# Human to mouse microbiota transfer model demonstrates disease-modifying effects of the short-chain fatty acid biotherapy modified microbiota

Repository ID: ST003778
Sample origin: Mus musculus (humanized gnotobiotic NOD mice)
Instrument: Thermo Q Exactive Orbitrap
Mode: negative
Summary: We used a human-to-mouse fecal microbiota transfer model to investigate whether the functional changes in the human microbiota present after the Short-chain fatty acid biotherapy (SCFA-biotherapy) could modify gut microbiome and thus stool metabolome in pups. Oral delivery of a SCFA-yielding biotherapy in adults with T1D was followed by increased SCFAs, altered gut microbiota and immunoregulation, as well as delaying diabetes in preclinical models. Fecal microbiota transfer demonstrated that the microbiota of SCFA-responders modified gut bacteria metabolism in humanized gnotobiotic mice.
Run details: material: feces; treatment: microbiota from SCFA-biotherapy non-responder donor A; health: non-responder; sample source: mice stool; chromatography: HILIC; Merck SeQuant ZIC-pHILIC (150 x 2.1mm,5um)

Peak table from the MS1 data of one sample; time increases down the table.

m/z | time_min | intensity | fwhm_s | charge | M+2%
230.114 | 13.04 | 4.6e5 | 22 | - | -
206.103 | 13.04 | 4.6e5 | 15 | - | -
204.051 | 13.06 | 9.1e5 | 19 | - | -
258.073 | 13.06 | 6.6e5 | 21 | - | -
132.067 | 13.06 | 5.4e5 | 16 | - | -
242.041 | 13.06 | 5.1e5 | 17 | - | -
514.325 | 13.06 | 3.8e5 | 94 | - | -
144.067 | 13.07 | 2.4e6 | 17 | - | -
145.062 | 13.07 | 1.1e6 | 21 | - | -
180.060 | 13.07 | 9.0e5 | 27 | - | -
289.070 | 13.07 | 6.6e5 | 16 | - | -
161.056 | 13.07 | 6.5e5 | 30 | - | -
283.046 | 13.07 | 4.3e5 | 25 | - | -
306.120 | 13.09 | 1.5e6 | 32 | - | -
239.077 | 13.09 | 1.3e6 | 50 | - | -
245.114 | 13.10 | 1.8e6 | 72 | 1 | -
242.067 | 13.10 | 1.7e6 | 61 | 1 | -
281.088 | 13.10 | 1.0e6 | 67 | - | -
258.109 | 13.12 | 2.0e6 | 16 | - | -
254.096 | 13.12 | 6.3e5 | 16 | - | -
223.023 | 13.12 | 3.7e5 | 16 | - | -
331.178 | 13.12 | 3.7e5 | 21 | - | -
280.091 | 13.12 | 3.7e5 | 14 | - | -
296.088 | 13.13 | 1.5e6 | 22 | - | -
318.067 | 13.13 | 5.2e5 | 20 | - | -
213.007 | 13.13 | 4.4e5 | 36 | - | -
202.072 | 13.15 | 2.8e6 | 48 | - | -
275.076 | 13.15 | 1.9e6 | 24 | - | -
295.104 | 13.15 | 1.7e6 | 49 | - | -
450.125 | 13.15 | 4.2e5 | 30 | - | -
201.040 | 13.16 | 2.6e6 | 19 | - | -
332.146 | 13.16 | 4.3e5 | 36 | - | -
201.088 | 13.16 | 4.0e5 | 35 | - | -
164.039 | 13.18 | 1.8e6 | 16 | - | -
275.108 | 13.18 | 1.2e6 | 23 | - | -
202.083 | 13.18 | 1.1e6 | 20 | - | -
313.097 | 13.18 | 9.6e5 | 19 | - | -
300.072 | 13.18 | 5.9e5 | 78 | - | -
415.173 | 13.18 | 3.9e5 | 16 | - | -
182.997 | 13.19 | 1.1e6 | 21 | - | -
411.058 | 13.19 | 7.5e5 | 18 | - | -
228.099 | 13.19 | 4.1e5 | 17 | - | -
256.094 | 13.21 | 1.0e6 | 26 | - | -
306.092 | 13.21 | 8.4e5 | 19 | - | -
311.099 | 13.21 | 5.2e5 | 73 | - | -
391.074 | 13.21 | 4.7e5 | 19 | - | -
293.045 | 13.21 | 4.6e5 | 12 | - | -
234.061 | 13.22 | 5.8e5 | 16 | - | -
634.106 | 13.22 | 4.8e5 | 15 | - | -
307.090 | 13.22 | 3.9e5 | 15 | - | -
355.163 | 13.22 | 3.6e5 | 14 | - | -
272.173 | 13.24 | 1.5e6 | 19 | 1 | -
397.162 | 13.25 | 4.0e5 | 19 | - | -
209.045 | 13.27 | 1.5e6 | 21 | - | -
390.079 | 13.27 | 1.2e6 | 20 | - | -
279.072 | 13.27 | 6.3e5 | 26 | - | -
319.134 | 13.27 | 5.4e5 | 36 | - | -
340.114 | 13.27 | 5.0e5 | 32 | - | -
244.046 | 13.29 | 1.1e6 | 16 | - | -
299.136 | 13.29 | 6.8e5 | 19 | - | -
173.093 | 13.29 | 6.2e5 | 18 | - | -
430.230 | 13.29 | 4.9e5 | 17 | - | -
329.087 | 13.29 | 4.2e5 | 30 | - | -
174.077 | 13.30 | 2.1e6 | 16 | 1 | -
399.152 | 13.30 | 4.6e5 | 23 | - | -
201.125 | 13.30 | 3.8e5 | 14 | - | -
327.071 | 13.30 | 3.4e5 | 53 | - | -
285.109 | 13.32 | 1.2e6 | 26 | - | -
156.943 | 13.32 | 6.9e5 | 98 | - | -
297.084 | 13.32 | 3.8e5 | 44 | - | -
244.167 | 13.33 | 3.2e6 | 17 | - | -
428.143 | 13.33 | 1.7e6 | 37 | 1 | -
593.150 | 13.33 | 6.2e5 | 19 | 1 | -
279.096 | 13.33 | 4.9e5 | 41 | - | -
327.132 | 13.33 | 3.4e5 | 15 | - | -
221.013 | 13.35 | 8.4e5 | 16 | - | -
170.997 | 13.35 | 7.1e5 | 14 | - | -
343.103 | 13.35 | 5.9e5 | 41 | - | -
378.166 | 13.35 | 3.4e5 | 20 | - | -
335.123 | 13.36 | 6.0e5 | 15 | - | -
225.060 | 13.36 | 5.1e5 | 51 | - | -
245.170 | 13.38 | 3.9e5 | 18 | - | -
448.108 | 13.39 | 6.5e5 | 19 | - | -
137.987 | 13.39 | 6.5e5 | 12 | - | -
310.079 | 13.39 | 3.8e5 | 19 | - | -
324.102 | 13.41 | 1.0e6 | 39 | - | -
327.117 | 13.42 | 3.9e5 | 26 | - | -
353.147 | 13.42 | 3.7e5 | 17 | - | -
248.087 | 13.44 | 7.2e5 | 22 | - | -
115.004 | 13.44 | 5.5e5 | 28 | - | -
192.088 | 13.44 | 4.3e5 | 16 | - | -
368.044 | 13.45 | 4.4e5 | 24 | - | -
625.095 | 13.45 | 3.9e5 | 20 | - | -
441.258 | 13.45 | 3.7e5 | 51 | - | -
419.149 | 13.45 | 3.5e5 | 33 | - | -
238.072 | 13.47 | 2.8e6 | 16 | - | -
308.099 | 13.47 | 1.5e6 | 24 | - | -
364.049 | 13.47 | 1.1e6 | 22 | 1 | 60
345.080 | 13.47 | 8.7e5 | 96 | - | -
220.083 | 13.48 | 1.1e6 | 36 | - | -
331.198 | 13.48 | 5.9e5 | 15 | - | -
236.057 | 13.48 | 4.6e5 | 25 | - | -
226.083 | 13.50 | 1.4e6 | 16 | - | -
405.048 | 13.50 | 7.6e5 | 16 | - | -
194.082 | 13.50 | 5.7e5 | 16 | - | -
175.072 | 13.50 | 4.8e5 | 20 | - | -
224.023 | 13.50 | 4.6e5 | 19 | - | -
326.087 | 13.50 | 4.6e5 | 43 | - | -
418.147 | 13.51 | 1.9e6 | 31 | - | -
440.255 | 13.51 | 1.3e6 | 49 | - | -
159.066 | 13.51 | 7.3e5 | 41 | - | -
264.055 | 13.51 | 6.8e5 | 24 | - | -
94.029 | 13.51 | 5.4e5 | 48 | - | -
335.080 | 13.51 | 5.1e5 | 23 | - | -
258.146 | 13.51 | 4.1e5 | 11 | - | -
284.125 | 13.53 | 3.3e6 | 16 | - | -
197.045 | 13.53 | 8.7e5 | 97 | - | -
345.142 | 13.53 | 4.5e5 | 27 | - | -
274.056 | 13.53 | 3.7e5 | 43 | - | -
163.025 | 13.54 | 7.9e5 | 20 | - | -
373.209 | 13.54 | 6.9e5 | 16 | - | -
359.075 | 13.54 | 3.7e5 | 36 | - | -
191.067 | 13.56 | 7.3e5 | 27 | - | -
205.083 | 13.56 | 4.1e5 | 24 | - | -
302.108 | 13.56 | 4.1e5 | 23 | - | -
351.039 | 13.56 | 4.1e5 | 17 | - | -
187.061 | 13.57 | 2.4e6 | 34 | 1 | -
355.150 | 13.57 | 7.7e5 | 19 | - | -
271.130 | 13.57 | 7.1e5 | 18 | - | -
267.051 | 13.57 | 6.4e5 | 36 | - | -
362.183 | 13.57 | 5.9e5 | 16 | - | -
304.066 | 13.57 | 5.0e5 | 28 | - | -
285.129 | 13.57 | 4.4e5 | 13 | - | -
306.107 | 13.57 | 4.2e5 | 10 | - | -
273.146 | 13.59 | 9.2e5 | 16 | 1 | -
377.121 | 13.59 | 8.8e5 | 24 | - | -
362.133 | 13.59 | 8.1e5 | 16 | 1 | -
241.131 | 13.59 | 7.9e5 | 24 | - | -
195.008 | 13.59 | 7.7e5 | 12 | - | -
217.018 | 13.59 | 5.2e5 | 21 | - | -
297.107 | 13.59 | 4.7e5 | 22 | - | -
212.056 | 13.61 | 2.4e6 | 31 | 1 | -
243.062 | 13.61 | 1.4e6 | 17 | - | -
252.063 | 13.61 | 8.4e5 | 29 | - | -
359.193 | 13.61 | 7.9e5 | 15 | - | -
301.188 | 13.61 | 5.4e5 | 16 | - | -
358.209 | 13.61 | 4.9e5 | 17 | - | -
261.098 | 13.61 | 3.8e5 | 28 | - | -
302.136 | 13.62 | 3.1e6 | 16 | 1 | -
301.105 | 13.62 | 3.1e6 | 25 | - | -
162.077 | 13.62 | 4.9e5 | 26 | - | -
185.012 | 13.62 | 3.9e5 | 14 | - | -
151.027 | 13.62 | 3.4e5 | 26 | - | -
414.139 | 13.64 | 4.8e5 | 19 | - | -
363.167 | 13.65 | 1.4e6 | 17 | - | -
102.056 | 13.65 | 8.0e5 | 21 | - | -
356.157 | 13.65 | 4.8e5 | 20 | - | -
325.115 | 13.67 | 4.2e5 | 47 | - | -
390.152 | 13.68 | 5.2e5 | 37 | - | -
303.061 | 13.70 | 2.1e6 | 22 | - | -
238.083 | 13.70 | 8.1e5 | 21 | - | -
358.056 | 13.70 | 5.2e5 | 20 | - | -
662.101 | 13.71 | 1.6e6 | 16 | 1 | -
166.062 | 13.71 | 3.6e5 | 20 | - | -
368.037 | 13.71 | 3.5e5 | 11 | - | -
346.056 | 13.73 | 3.1e6 | 16 | 1 | -
122.072 | 13.73 | 4.3e5 | 14 | - | -
264.072 | 13.73 | 4.2e5 | 22 | - | -
154.018 | 13.76 | 7.9e5 | 18 | - | -
148.062 | 13.76 | 4.5e5 | 17 | - | -
272.089 | 13.77 | 2.3e6 | 26 | - | -
205.035 | 13.77 | 1.7e6 | 19 | - | -
286.105 | 13.77 | 1.4e6 | 36 | - | -
281.126 | 13.77 | 1.0e6 | 18 | - | -
219.088 | 13.77 | 7.2e5 | 36 | - | -
335.056 | 13.77 | 3.8e5 | 18 | - | -
296.077 | 13.79 | 1.1e6 | 24 | - | -
327.088 | 13.79 | 7.4e5 | 23 | - | -
299.041 | 13.79 | 3.5e5 | 24 | - | -
322.115 | 13.82 | 9.9e5 | 46 | 1 | -
206.067 | 13.82 | 6.9e5 | 25 | - | -
174.041 | 13.82 | 4.0e5 | 27 | - | -
152.035 | 13.83 | 8.8e5 | 21 | - | -
288.082 | 13.83 | 6.2e5 | 32 | - | -
456.174 | 13.83 | 4.2e5 | 23 | - | -
225.041 | 13.83 | 4.2e5 | 23 | - | -
193.035 | 13.83 | 3.8e5 | 23 | - | -
231.098 | 13.85 | 1.7e6 | 42 | 1 | -
409.135 | 13.85 | 8.9e5 | 24 | 1 | -
373.161 | 13.85 | 4.3e5 | 16 | - | -
323.079 | 13.85 | 4.2e5 | 24 | - | -
239.115 | 13.86 | 1.0e6 | 15 | - | -
274.093 | 13.86 | 5.1e5 | 54 | - | -
362.109 | 13.86 | 3.5e5 | 26 | - | -
280.104 | 13.89 | 2.7e6 | 20 | - | -
353.148 | 13.89 | 4.3e5 | 14 | - | -
197.013 | 13.91 | 3.8e5 | 16 | - | -
259.066 | 13.92 | 5.9e5 | 22 | - | -
230.013 | 13.92 | 5.3e5 | 20 | - | -
394.126 | 13.92 | 3.6e5 | 14 | - | -
270.110 | 13.94 | 2.5e6 | 18 | 1 | -
190.072 | 13.94 | 1.2e6 | 17 | - | -
371.158 | 13.94 | 7.9e5 | 25 | - | -
292.104 | 13.94 | 5.8e5 | 26 | - | -
218.078 | 13.94 | 5.6e5 | 26 | - | -
224.068 | 13.95 | 9.3e5 | 16 | - | -
242.115 | 13.95 | 4.8e5 | 16 | - | -
124.040 | 13.97 | 1.2e6 | 31 | - | -
373.093 | 13.98 | 2.4e6 | 25 | - | -
301.140 | 13.98 | 3.8e5 | 17 | - | -
336.168 | 14.00 | 9.1e5 | 18 | - | -
196.062 | 14.02 | 8.8e5 | 29 | - | -
126.530 | 14.02 | 7.3e5 | 26 | - | -
341.135 | 14.02 | 6.8e5 | 26 | - | -
210.077 | 14.02 | 6.5e5 | 26 | - | -
301.056 | 14.02 | 3.8e5 | 45 | - | -
181.072 | 14.03 | 1.0e6 | 30 | - | -
248.114 | 14.03 | 4.9e5 | 21 | - | -
176.056 | 14.05 | 2.9e6 | 22 | 1 | -
414.199 | 14.05 | 1.6e6 | 17 | - | -
374.093 | 14.05 | 4.7e5 | 23 | - | -
308.161 | 14.06 | 8.3e5 | 17 | - | -
186.077 | 14.06 | 4.4e5 | 26 | - | -
222.098 | 14.08 | 1.4e6 | 23 | - | -
222.078 | 14.08 | 5.2e5 | 34 | - | -
313.057 | 14.08 | 4.6e5 | 35 | - | -
234.098 | 14.08 | 4.1e5 | 33 | - | -
247.130 | 14.09 | 1.6e6 | 16 | 1 | -
264.109 | 14.09 | 8.1e5 | 34 | - | -
375.153 | 14.09 | 4.5e5 | 20 | - | -
169.051 | 14.09 | 4.1e5 | 42 | - | -
261.109 | 14.11 | 4.8e5 | 28 | - | -
388.184 | 14.12 | 3.7e5 | 16 | - | -
333.028 | 14.14 | 1.2e6 | 19 | 1 | -
158.046 | 14.14 | 6.9e5 | 22 | - | -
146.061 | 14.14 | 6.6e5 | 22 | - | -
343.150 | 14.14 | 5.3e5 | 18 | - | -
231.051 | 14.15 | 1.1e6 | 102 | - | -
190.051 | 14.15 | 7.8e5 | 24 | - | -
202.036 | 14.15 | 3.5e5 | 33 | - | -
189.077 | 14.18 | 1.0e6 | 15 | - | -
404.131 | 14.18 | 8.2e5 | 30 | - | -
295.130 | 14.18 | 5.5e5 | 15 | - | -
293.100 | 14.18 | 3.4e5 | 29 | - | -
335.146 | 14.20 | 3.7e5 | 17 | - | -
245.067 | 14.21 | 1.5e6 | 46 | - | -
144.067 | 14.21 | 9.5e5 | 25 | - | -
281.126 | 14.23 | 2.3e6 | 15 | 1 | -
202.083 | 14.23 | 6.2e5 | 18 | - | -
288.121 | 14.24 | 2.3e6 | 18 | - | -
401.120 | 14.24 | 5.3e5 | 20 | - | -
174.077 | 14.26 | 7.3e5 | 41 | - | -
235.046 | 14.26 | 5.7e5 | 71 | - | -
237.062 | 14.27 | 1.2e6 | 56 | - | -
269.114 | 14.27 | 1.1e6 | 19 | - | -
314.086 | 14.27 | 9.8e5 | 24 | - | -
320.044 | 14.27 | 8.4e5 | 25 | - | -
157.014 | 14.27 | 6.5e5 | 33 | - | -
311.123 | 14.27 | 5.8e5 | 19 | 1 | -
251.023 | 14.27 | 4.4e5 | 30 | - | -
295.047 | 14.27 | 4.4e5 | 37 | - | -
373.209 | 14.27 | 4.0e5 | 15 | - | -
207.992 | 14.29 | 2.2e6 | 17 | - | -
487.305 | 14.29 | 1.0e6 | 25 | - | -
319.115 | 14.29 | 9.9e5 | 19 | 1 | -
203.056 | 14.29 | 9.0e5 | 31 | - | -
294.083 | 14.29 | 9.0e5 | 36 | - | -
392.194 | 14.29 | 8.6e5 | 17 | 1 | -
428.166 | 14.29 | 4.8e5 | 27 | - | -
256.082 | 14.29 | 4.5e5 | 27 | - | -
250.039 | 14.29 | 3.8e5 | 21 | - | -
250.093 | 14.30 | 2.7e6 | 52 | - | -
96.970 | 14.30 | 1.6e6 | 9 | - | -
232.083 | 14.32 | 2.5e6 | 17 | 1 | -
377.168 | 14.32 | 3.8e5 | 15 | - | -
275.054 | 14.32 | 3.7e5 | 14 | - | -
331.150 | 14.32 | 3.7e5 | 21 | - | -
274.129 | 14.33 | 2.0e6 | 21 | - | -
182.993 | 14.33 | 8.5e5 | 18 | - | -
262.039 | 14.33 | 8.1e5 | 46 | - | -
164.048 | 14.33 | 5.0e5 | 22 | - | -
237.124 | 14.33 | 4.8e5 | 18 | - | -
301.067 | 14.33 | 4.0e5 | 12 | - | -
96.970 | 14.35 | 1.8e6 | 13 | - | -
139.004 | 14.35 | 5.0e5 | 19 | - | -
285.112 | 14.35 | 3.6e5 | 21 | - | -
175.061 | 14.36 | 8.2e5 | 42 | - | -
98.967 | 14.36 | 7.3e5 | 18 | - | -
471.184 | 14.36 | 5.0e5 | 24 | - | -
489.303 | 14.36 | 3.6e5 | 18 | - | -
329.103 | 14.38 | 2.5e6 | 23 | 1 | -
201.124 | 14.38 | 4.4e5 | 17 | - | -
254.078 | 14.38 | 4.3e5 | 18 | - | -
321.131 | 14.38 | 4.1e5 | 21 | - | -
417.199 | 14.38 | 4.0e5 | 14 | - | -
131.046 | 14.38 | 4.0e5 | 17 | - | -
167.035 | 14.38 | 3.7e5 | 35 | - | -
275.108 | 14.38 | 3.5e5 | 20 | - | -
218.067 | 14.39 | 1.8e6 | 30 | - | -
328.089 | 14.39 | 9.0e5 | 16 | - | -
171.030 | 14.39 | 6.0e5 | 31 | - | -
306.083 | 14.39 | 4.4e5 | 11 | - | -
237.007 | 14.39 | 3.6e5 | 23 | - | -
464.215 | 14.39 | 3.5e5 | 21 | - | -
94.981 | 14.41 | 2.3e6 | 268 | - | -
320.099 | 14.41 | 4.4e5 | 22 | - | -
198.024 | 14.41 | 3.8e5 | 20 | - | -
374.156 | 14.42 | 4.5e5 | 48 | - | -
382.198 | 14.42 | 4.5e5 | 18 | - | -
342.113 | 14.42 | 3.9e5 | 60 | - | -
449.129 | 14.44 | 4.8e5 | 44 | - | -
485.150 | 14.44 | 4.1e5 | 47 | - | -
230.067 | 14.46 | 2.9e6 | 99 | - | -
222.044 | 14.46 | 2.0e6 | 43 | - | -
332.146 | 14.46 | 7.0e5 | 20 | - | -
173.045 | 14.47 | 2.3e6 | 17 | - | -
300.139 | 14.47 | 5.7e5 | 15 | - | -
430.158 | 14.47 | 5.7e5 | 17 | - | -
336.073 | 14.47 | 4.1e5 | 38 | - | -
255.051 | 14.49 | 1.3e6 | 33 | - | -
256.094 | 14.49 | 1.0e6 | 26 | - | -
145.051 | 14.49 | 6.8e5 | 49 | - | -
299.078 | 14.49 | 4.3e5 | 46 | - | -
197.032 | 14.49 | 4.1e5 | 18 | - | -
341.109 | 14.50 | 2.3e6 | 127 | - | -
315.071 | 14.50 | 1.1e6 | 18 | - | -
296.076 | 14.50 | 5.9e5 | 25 | - | -
243.062 | 14.50 | 5.1e5 | 21 | - | -
267.029 | 14.52 | 8.7e5 | 18 | - | -
123.061 | 14.52 | 4.4e5 | 19 | - | -
176.044 | 14.52 | 4.3e5 | 20 | - | -
278.088 | 14.53 | 1.7e6 | 22 | - | -
226.083 | 14.53 | 7.9e5 | 15 | - | -
466.118 | 14.53 | 7.4e5 | 16 | - | -
228.119 | 14.55 | 1.0e6 | 28 | - | -
187.025 | 14.55 | 7.6e5 | 20 | - | -
404.178 | 14.55 | 6.8e5 | 18 | 1 | -
357.104 | 14.55 | 4.9e5 | 32 | - | -
414.162 | 14.55 | 4.0e5 | 27 | - | -
452.141 | 14.55 | 3.8e5 | 129 | - | -
242.078 | 14.55 | 3.6e5 | 19 | - | -
206.057 | 14.56 | 1.6e6 | 34 | - | -
419.131 | 14.56 | 1.2e6 | 22 | - | -
221.078 | 14.56 | 4.8e5 | 35 | - | -
244.082 | 14.58 | 1.5e6 | 22 | - | -
205.072 | 14.58 | 1.4e6 | 55 | - | -
238.039 | 14.58 | 7.9e5 | 18 | - | -
210.040 | 14.58 | 7.0e5 | 32 | - | -
261.061 | 14.58 | 6.1e5 | 57 | - | -
340.125 | 14.58 | 5.4e5 | 54 | - | -
225.061 | 14.58 | 5.3e5 | 24 | - | -
260.077 | 14.59 | 1.0e6 | 66 | - | -
448.145 | 14.59 | 4.0e5 | 21 | - | -
248.077 | 14.61 | 1.3e6 | 59 | - | -
311.056 | 14.61 | 9.5e5 | 42 | - | -
121.029 | 14.61 | 9.0e5 | 22 | - | -
425.168 | 14.61 | 7.6e5 | 31 | - | -
239.077 | 14.61 | 6.3e5 | 30 | - | -
359.119 | 14.61 | 3.7e5 | 23 | - | -
309.109 | 14.61 | 3.7e5 | 20 | - | -
94.980 | 14.62 | 2.4e6 | 17 | - | -
270.061 | 14.62 | 1.0e6 | 45 | - | -
227.023 | 14.62 | 6.5e5 | 16 | - | -
393.049 | 14.62 | 3.6e5 | 13 | - | -
285.029 | 14.64 | 1.3e6 | 18 | - | -
164.072 | 14.64 | 6.7e5 | 19 | - | -
317.183 | 14.64 | 4.6e5 | 16 | - | -
277.056 | 14.64 | 4.3e5 | 29 | - | -
146.025 | 14.64 | 4.2e5 | 6 | - | -
314.136 | 14.65 | 2.1e6 | 17 | - | -
223.109 | 14.65 | 1.7e6 | 14 | 1 | -
286.106 | 14.65 | 6.8e5 | 26 | - | -
215.022 | 14.65 | 5.3e5 | 15 | - | -
383.157 | 14.67 | 3.9e5 | 29 | - | -
155.035 | 14.67 | 3.7e5 | 58 | - | -
193.035 | 14.68 | 2.3e6 | 25 | - | -
271.129 | 14.68 | 1.2e6 | 16 | - | -
225.007 | 14.68 | 1.1e6 | 37 | - | -
329.086 | 14.68 | 6.9e5 | 26 | - | -
293.033 | 14.68 | 4.4e5 | 36 | - | -
368.098 | 14.68 | 4.3e5 | 19 | - | -
156.067 | 14.68 | 3.7e5 | 46 | - | -
88.040 | 14.70 | 2.1e6 | 6 | - | -
316.067 | 14.70 | 5.3e5 | 26 | - | -
146.029 | 14.70 | 4.4e5 | 6 | - | -
146.068 | 14.70 | 4.2e5 | 5 | - | -
204.051 | 14.71 | 1.0e6 | 23 | - | -
202.083 | 14.73 | 2.4e6 | 18 | 1 | -
187.109 | 14.73 | 1.5e6 | 15 | - | -
173.057 | 14.73 | 1.2e6 | 16 | - | -
249.097 | 14.73 | 8.3e5 | 36 | - | -
446.178 | 14.73 | 5.4e5 | 21 | - | -
200.056 | 14.74 | 3.2e6 | 36 | 1 | -
299.041 | 14.74 | 1.6e6 | 19 | - | -
408.151 | 14.74 | 7.3e5 | 32 | - | -
161.056 | 14.74 | 6.4e5 | 17 | - | -
416.119 | 14.74 | 6.0e5 | 21 | - | -
279.018 | 14.74 | 5.3e5 | 18 | - | -
132.066 | 14.74 | 4.9e5 | 17 | - | -
242.052 | 14.74 | 4.0e5 | 21 | - | -
